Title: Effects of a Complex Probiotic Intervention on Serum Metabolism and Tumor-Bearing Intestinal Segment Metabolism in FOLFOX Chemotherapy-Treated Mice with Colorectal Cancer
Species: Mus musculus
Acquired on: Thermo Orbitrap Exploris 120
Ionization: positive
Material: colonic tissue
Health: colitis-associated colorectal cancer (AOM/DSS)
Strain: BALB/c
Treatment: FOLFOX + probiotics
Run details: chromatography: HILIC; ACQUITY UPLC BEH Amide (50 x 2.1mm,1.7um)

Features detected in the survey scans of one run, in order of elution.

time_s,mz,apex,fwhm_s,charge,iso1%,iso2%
138,336.203,2.6e5,3,-,-,-
139,260.053,2.0e6,6,1,9,8
139,280.154,6.7e5,3,-,-,-
139,211.039,5.7e5,3,-,-,-
139,176.082,5.4e5,9,-,-,-
139,139.098,5.2e5,5,-,-,-
139,176.029,5.0e5,4,-,-,-
139,182.027,3.9e5,3,-,-,-
139,328.223,3.6e5,7,-,-,-
139,574.314,3.1e5,3,-,-,-
139,187.047,2.9e5,12,-,-,-
140,570.283,1.5e6,3,1,26,-
140,334.179,1.1e6,3,-,-,-
140,332.243,1.0e6,3,-,-,-
140,444.318,4.4e5,3,-,-,-
140,304.087,3.9e5,7,-,-,-
140,375.125,3.2e5,3,-,-,-
140,320.065,3.2e5,6,-,-,-
140,323.040,2.6e5,9,-,-,-
140,229.154,2.8e6,7,-,-,-
140,233.149,1.9e6,5,1,14,-
140,546.282,1.8e6,3,1,32,-
140,253.118,1.1e6,5,-,-,-
140,159.055,6.4e5,7,-,-,-
140,399.260,4.4e5,4,-,-,-
140,307.062,3.2e5,8,-,-,-
140,465.169,3.2e5,3,-,-,-
140,568.265,2.9e5,3,-,-,-
140,619.345,2.8e5,4,-,-,-
140,329.057,2.8e5,7,-,-,-
141,217.166,2.7e6,3,-,-,-
141,524.298,2.3e6,3,1,23,-
141,268.152,1.4e6,5,1,12,7
141,85.028,6.5e5,5,-,-,-
141,284.126,6.5e5,5,-,-,-
141,227.070,5.7e5,7,-,-,-
141,373.281,5.3e5,3,-,-,-
141,85.030,4.9e5,4,-,-,-
141,206.102,4.5e5,4,-,-,-
141,203.085,2.9e5,3,-,-,-
142,238.093,2.7e6,4,1,11,-
142,621.303,2.1e6,3,1,36,21
142,638.330,2.1e6,3,1,29,20
142,326.146,1.8e6,3,1,13,-
142,522.282,1.2e6,3,-,-,-
142,643.286,1.2e6,3,-,-,-
142,260.075,1.2e6,4,-,-,-
142,361.273,1.2e6,3,-,-,-
142,224.112,9.8e5,5,-,-,-
142,276.049,9.4e5,4,-,-,-
142,603.293,8.7e5,3,-,-,-
142,659.259,7.7e5,3,-,-,-
142,401.287,7.0e5,3,1,34,-
142,580.361,6.1e5,3,-,-,-
142,308.196,3.7e5,3,-,-,-
142,204.123,3.1e5,5,-,-,-
142,263.175,3.0e5,9,-,-,-
142,364.186,2.7e5,5,-,-,-
142,318.227,1.7e6,3,-,-,-
142,187.096,9.3e5,5,-,-,-
142,184.073,5.0e5,5,-,-,-
142,262.119,4.2e5,3,-,-,-
142,387.297,3.6e5,3,-,-,-
142,330.227,2.7e5,3,-,-,-
143,261.144,7.9e5,3,-,-,-
143,161.071,6.2e5,11,-,-,-
143,160.097,5.8e5,4,-,-,-
143,552.330,5.1e5,2,-,-,-
143,227.139,3.1e5,4,-,-,-
143,351.185,3.1e5,3,-,-,-
144,151.086,6.1e5,12,-,-,-
144,337.148,6.0e5,8,1,13,-
144,302.150,4.6e5,3,-,-,-
144,597.303,4.4e5,3,-,-,-
144,353.122,4.1e5,7,1,35,-
144,246.134,4.0e5,9,-,-,-
144,175.086,3.6e5,5,-,-,-
144,295.074,3.3e5,12,-,-,-
144,337.274,3.0e5,3,-,-,-
144,281.099,2.7e5,13,-,-,-
144,614.329,2.6e5,3,-,-,-
144,548.296,2.9e6,3,1,23,-
144,102.091,2.5e6,7,-,-,-
144,223.094,2.1e6,5,1,8,-
144,130.097,1.9e6,8,1,6,-
144,128.082,1.6e6,9,1,5,7
144,564.269,1.4e6,3,1,29,-
144,122.081,6.7e5,18,-,-,-
144,74.071,5.7e5,11,-,-,-
144,113.107,4.5e5,7,-,-,-
144,586.252,4.3e5,3,-,-,-
144,159.028,3.9e5,14,-,-,-
144,161.103,3.7e5,17,-,-,-
144,170.129,3.1e5,11,-,-,-
144,178.071,2.9e5,15,-,-,-
145,274.165,7.4e5,3,-,-,-
145,129.138,3.3e5,19,-,-,-
145,520.243,2.7e5,3,-,-,-
146,88.087,2.4e6,8,1,4,-
146,256.140,2.3e6,7,1,10,-
146,188.176,1.6e6,34,-,-,-
146,114.066,1.6e6,38,-,-,-
146,144.113,1.2e6,12,-,-,-
146,130.122,7.2e5,9,-,-,-
146,168.025,5.2e5,13,-,-,-
146,104.992,3.1e5,13,-,-,-
146,126.102,2.6e5,34,-,-,-
146,120.080,3.3e6,3,-,-,-
146,300.180,1.4e6,3,1,19,-
146,85.076,1.3e6,9,-,-,-
146,205.061,1.1e6,14,1,8,-
146,199.001,7.4e5,20,-,-,-
146,217.097,6.5e5,3,-,-,-
146,110.071,5.8e5,8,-,-,-
146,118.122,5.5e5,4,-,-,-
146,116.107,2.8e5,4,-,-,-
146,225.084,2.8e5,4,-,-,-
147,219.134,3.4e6,9,-,-,-
147,601.335,2.7e6,3,1,30,-
147,623.317,2.1e6,3,1,30,-
147,219.080,1.7e6,3,-,-,-
147,90.091,1.3e6,5,-,-,-
147,302.218,1.2e6,5,-,-,-
147,170.081,1.1e6,4,-,-,-
147,639.290,9.9e5,3,-,-,-
147,498.282,9.1e5,3,-,-,-
147,72.081,9.0e5,11,-,-,-
147,134.032,9.0e5,11,-,-,-
147,128.095,8.8e5,8,-,-,-
147,175.002,6.3e5,9,-,-,-
147,205.104,6.2e5,3,-,-,-
147,493.281,5.9e5,5,1,38,-
147,618.361,4.1e5,3,-,-,-
147,160.042,3.6e5,4,-,-,-
147,159.088,3.0e5,10,-,-,-
147,341.305,2.6e5,4,-,-,-
148,359.265,1.4e6,3,1,21,-
148,248.077,1.4e6,4,1,18,-
148,210.050,1.3e6,4,-,-,-
148,442.270,1.3e6,3,-,-,-
148,283.129,9.3e5,3,-,-,-
148,256.097,9.0e5,3,-,-,-
148,394.161,8.7e5,3,-,-,-
148,220.108,6.9e5,13,-,-,-
148,150.006,6.8e5,8,-,-,-
148,391.093,6.1e5,3,-,-,-
148,353.135,6.0e5,3,-,-,-
148,111.016,5.8e5,9,-,-,-
148,226.024,5.6e5,3,-,-,-
148,399.260,5.1e5,5,-,-,-
148,301.150,5.0e5,3,-,-,-
148,429.270,4.7e5,7,-,-,-
148,540.195,4.5e5,3,-,-,-
148,225.123,4.3e5,9,-,-,-
148,238.141,4.0e5,7,-,-,-
148,254.113,4.0e5,3,-,-,-
148,315.166,3.7e5,8,-,-,-
148,581.308,3.7e5,3,-,-,-
148,230.158,3.6e5,8,-,-,-
148,270.058,3.5e5,4,-,-,-
148,560.308,3.5e5,7,-,-,-
148,456.281,3.3e5,4,-,-,-
148,286.089,3.0e5,6,-,-,-
148,286.036,2.9e5,3,-,-,-
148,276.101,2.7e5,3,-,-,-
148,156.077,2.6e5,7,-,-,-
148,518.213,2.8e6,3,1,42,19
148,103.054,2.7e6,4,1,10,-
148,149.060,1.9e6,4,-,-,-
148,359.229,1.2e6,4,1,16,-
148,131.049,1.1e6,4,-,-,-
148,264.054,9.2e5,4,-,-,-
148,413.156,8.2e5,3,-,-,-
148,534.191,8.2e5,3,-,-,-
148,373.281,7.8e5,3,-,-,-
148,190.086,7.1e5,4,-,-,-
148,282.027,6.8e5,3,-,-,-
148,289.103,6.5e5,4,-,-,-
148,332.181,5.8e5,3,-,-,-
148,345.213,5.5e5,3,-,-,-
148,118.065,5.2e5,6,-,-,-
148,387.085,4.9e5,3,-,-,-
148,782.569,4.4e5,7,1,38,-
148,758.569,4.4e5,7,-,-,-
148,207.113,4.3e5,2,-,-,-
148,507.137,4.3e5,3,-,-,-
148,371.124,3.8e5,3,-,-,-
148,760.584,3.7e5,7,-,-,-
148,734.569,2.6e5,8,-,-,-
148,397.184,2.6e5,3,-,-,-
149,589.172,3.4e6,3,-,-,-
149,410.189,2.4e6,3,1,17,-
149,605.146,1.9e6,4,-,-,-
149,167.083,8.9e5,3,-,-,-
149,153.054,7.6e5,4,-,-,-
149,192.102,5.4e5,3,-,-,-
149,342.152,5.2e5,3,-,-,-
149,395.142,4.9e5,3,-,-,-
149,153.041,4.7e5,3,-,-,-
149,116.070,4.3e5,12,-,-,-
149,487.125,4.2e5,3,-,-,-
149,204.159,4.0e5,3,-,-,-
149,159.168,3.8e5,32,-,-,-
149,328.063,3.5e5,3,-,-,-
149,417.124,3.2e5,5,-,-,-
149,220.137,3.0e5,9,-,-,-
149,127.103,2.9e5,7,-,-,-
149,156.149,2.9e5,19,-,-,-
149,82.065,2.9e5,11,-,-,-
149,159.113,2.7e5,11,-,-,-
149,417.217,2.6e5,3,-,-,-
150,158.117,1.2e6,3,-,-,-
150,146.165,1.2e6,11,-,-,-
150,215.139,8.5e5,3,-,-,-
150,112.062,5.1e5,11,-,-,-
150,358.036,5.1e5,4,-,-,-
150,314.207,4.2e5,5,-,-,-
150,320.175,4.1e5,3,-,-,-
150,312.117,2.8e5,7,-,-,-
150,335.128,1.5e6,4,-,-,-
150,426.028,7.1e5,3,-,-,-
150,484.229,6.4e5,3,-,-,-
150,379.171,6.3e5,3,-,-,-
150,360.177,5.6e5,3,-,-,-
150,376.154,4.6e5,3,-,-,-
150,241.093,4.0e5,7,-,-,-
150,410.054,4.0e5,4,-,-,-
150,482.065,3.8e5,3,-,-,-
150,319.151,3.7e5,3,-,-,-
150,147.113,3.6e5,7,-,-,-
150,353.101,3.2e5,3,-,-,-
150,403.218,2.7e5,5,-,-,-
151,223.108,3.0e6,3,1,12,-
151,146.060,3.0e6,3,1,17,-
151,170.060,2.5e6,3,-,-,-
151,159.092,2.5e6,3,-,-,-
151,175.119,2.4e6,7,1,6,-
151,173.081,1.9e6,3,-,-,-
151,332.101,1.7e6,3,-,-,-
151,342.170,1.7e6,3,1,17,-
151,133.099,1.4e6,4,-,-,-
151,198.974,1.4e6,3,-,-,-
151,85.028,1.3e6,3,-,-,-
151,316.127,1.2e6,3,-,-,-
151,85.030,1.1e6,3,-,-,-
151,450.245,1.1e6,3,1,31,34
151,214.092,1.1e6,5,-,-,-
151,416.261,9.6e5,3,-,-,-
151,326.193,9.4e5,3,1,29,-
151,446.203,8.9e5,3,-,-,-
151,374.139,8.1e5,3,-,-,-
151,144.081,7.7e5,3,-,-,-
151,248.043,7.3e5,4,-,-,-
151,173.128,7.0e5,3,-,-,-
151,488.189,6.8e5,3,-,-,-
151,126.990,6.7e5,7,-,-,-
151,160.075,6.5e5,3,-,-,-
151,270.110,6.2e5,4,-,-,-
151,214.949,5.8e5,4,-,-,-
151,71.049,5.3e5,3,-,-,-
151,252.102,4.6e5,5,-,-,-
151,349.101,4.4e5,3,-,-,-
151,361.165,4.1e5,3,-,-,-
151,236.124,4.0e5,5,-,-,-
151,347.107,3.9e5,4,-,-,-
151,287.088,3.9e5,4,-,-,-
151,176.066,3.7e5,6,-,-,-
151,350.171,3.6e5,3,-,-,-
151,703.574,3.3e5,6,-,-,-
151,275.010,3.2e5,3,-,-,-
151,71.050,3.0e5,3,-,-,-
151,419.279,2.7e5,3,-,-,-
151,266.088,2.6e5,15,-,-,-
152,192.065,2.6e6,3,-,-,-
152,444.318,2.1e6,3,-,-,-
152,290.196,1.8e6,3,-,-,-
152,255.119,1.5e6,5,-,-,-
152,345.187,1.3e6,3,1,15,-
152,254.136,1.3e6,3,-,-,-
152,264.126,1.1e6,3,-,-,-
152,320.127,9.8e5,3,-,-,-
152,230.070,6.1e5,5,-,-,-
152,271.097,6.0e5,4,-,-,-
152,174.055,5.5e5,3,-,-,-
152,398.203,4.9e5,5,-,-,-
152,375.224,4.7e5,3,-,-,-
152,304.044,4.7e5,7,-,-,-
152,207.079,4.1e5,4,-,-,-
152,249.061,4.1e5,3,-,-,-
152,373.255,4.0e5,3,-,-,-
152,266.053,3.9e5,5,-,-,-
152,263.075,3.8e5,5,-,-,-
152,279.049,3.6e5,5,-,-,-
152,786.600,3.3e5,7,-,-,-
152,420.090,2.8e5,6,-,-,-
152,191.081,2.6e5,8,-,-,-
152,274.212,3.4e6,4,1,12,-
152,202.107,1.9e6,3,-,-,-
152,430.266,1.2e6,3,-,-,-
152,142.134,1.0e6,5,-,-,-
152,184.097,9.4e5,2,-,-,-
152,259.104,4.3e5,4,-,-,-
152,302.111,3.9e5,4,-,-,-
152,125.107,3.7e5,5,-,-,-
152,256.119,3.6e5,5,-,-,-
152,203.150,3.5e5,3,-,-,-
152,318.085,3.2e5,3,-,-,-
152,231.091,3.2e5,3,-,-,-
152,446.177,3.1e5,3,-,-,-
153,373.182,7.5e5,3,-,-,-
153,299.091,5.0e5,3,-,-,-
153,264.082,2.9e5,3,-,-,-
154,247.176,1.8e6,3,-,-,-
154,261.192,1.2e6,3,-,-,-
154,144.102,1.2e6,3,-,-,-
154,191.150,9.9e5,3,-,-,-
154,205.166,9.1e5,3,-,-,-
154,130.086,8.2e5,3,-,-,-
154,216.170,6.5e5,3,-,-,-
154,338.149,3.4e5,5,-,-,-
154,230.138,2.7e5,6,-,-,-
154,216.054,2.2e6,3,-,-,-
154,200.077,1.8e6,3,-,-,-
154,119.084,1.8e6,3,-,-,-
154,280.129,1.8e6,4,1,17,-
154,266.203,1.3e6,3,-,-,-
154,352.244,1.2e6,3,-,-,-
154,165.098,5.0e5,3,-,-,-
154,149.124,3.9e5,3,-,-,-
155,247.202,5.0e5,3,-,-,-
156,222.183,1.1e6,3,-,-,-
157,296.218,4.9e5,4,-,-,-
158,394.115,1.4e6,4,-,-,-
158,342.170,6.9e5,3,-,-,-
158,132.108,5.0e5,5,-,-,-
158,411.050,4.9e5,3,-,-,-
158,378.137,4.4e5,4,-,-,-
158,468.205,4.2e5,3,-,-,-
158,326.193,4.2e5,4,-,-,-
158,232.103,4.1e5,5,-,-,-
158,162.076,4.0e5,4,-,-,-
158,257.117,2.6e5,4,-,-,-
158,243.183,1.3e6,5,-,-,-
158,104.078,1.1e6,3,-,-,-
158,104.116,9.5e5,6,-,-,-
158,214.092,7.4e5,5,-,-,-
158,205.045,6.1e5,9,-,-,-
158,307.122,5.8e5,5,-,-,-
158,490.187,3.8e5,4,-,-,-
159,130.097,1.5e6,3,-,-,-
159,236.074,6.8e5,5,-,-,-
159,345.213,3.1e5,3,-,-,-
160,303.145,9.4e5,5,-,-,-
160,294.145,3.5e5,3,-,-,-
160,529.334,3.4e5,3,-,-,-
160,173.140,2.6e5,9,-,-,-
160,329.128,2.6e5,3,-,-,-
160,319.140,2.9e5,3,-,-,-
160,282.104,2.6e5,2,-,-,-
161,179.005,1.3e6,3,-,-,-
161,148.114,1.0e6,11,-,-,-
161,260.197,7.6e5,4,-,-,-
161,247.111,5.7e5,3,-,-,-
161,399.272,3.7e5,6,-,-,-
162,122.081,2.3e6,12,1,5,-
162,277.089,5.6e5,5,-,-,-
162,265.077,4.3e5,3,-,-,-
162,279.134,3.4e5,3,-,-,-
162,89.035,1.8e6,7,-,-,-
162,306.081,7.6e5,8,-,-,-
162,151.058,7.3e5,4,-,-,-
162,158.067,6.8e5,8,-,-,-
162,307.044,5.1e5,6,-,-,-
162,221.018,4.3e5,9,-,-,-
162,117.048,4.1e5,8,-,-,-
162,196.023,3.9e5,5,-,-,-
162,180.049,3.9e5,6,-,-,-
162,176.139,3.4e5,7,-,-,-
162,354.107,3.4e5,3,-,-,-
162,303.122,2.7e5,4,-,-,-
163,362.086,3.5e6,3,1,16,-
163,189.135,3.2e6,5,1,10,-
163,337.056,2.6e6,3,-,-,-
163,321.079,2.4e6,3,1,19,17
163,470.130,2.4e6,3,1,35,29
163,248.026,1.2e6,5,-,-,-
163,229.032,1.1e6,4,-,-,-
163,322.055,1.0e6,7,-,-,-
163,343.060,8.9e5,3,1,18,-
163,359.037,8.4e5,3,-,-,-
163,194.022,7.2e5,4,-,-,-
163,270.059,6.1e5,4,-,-,-
163,384.068,4.9e5,3,-,-,-
163,492.112,4.0e5,3,-,-,-
163,213.054,4.0e5,4,-,-,-
163,1089.179,3.8e5,3,-,-,-
163,452.173,3.7e5,3,-,-,-
163,412.071,3.6e5,4,-,-,-
163,289.053,3.5e5,3,-,-,-
163,265.999,3.1e5,4,-,-,-
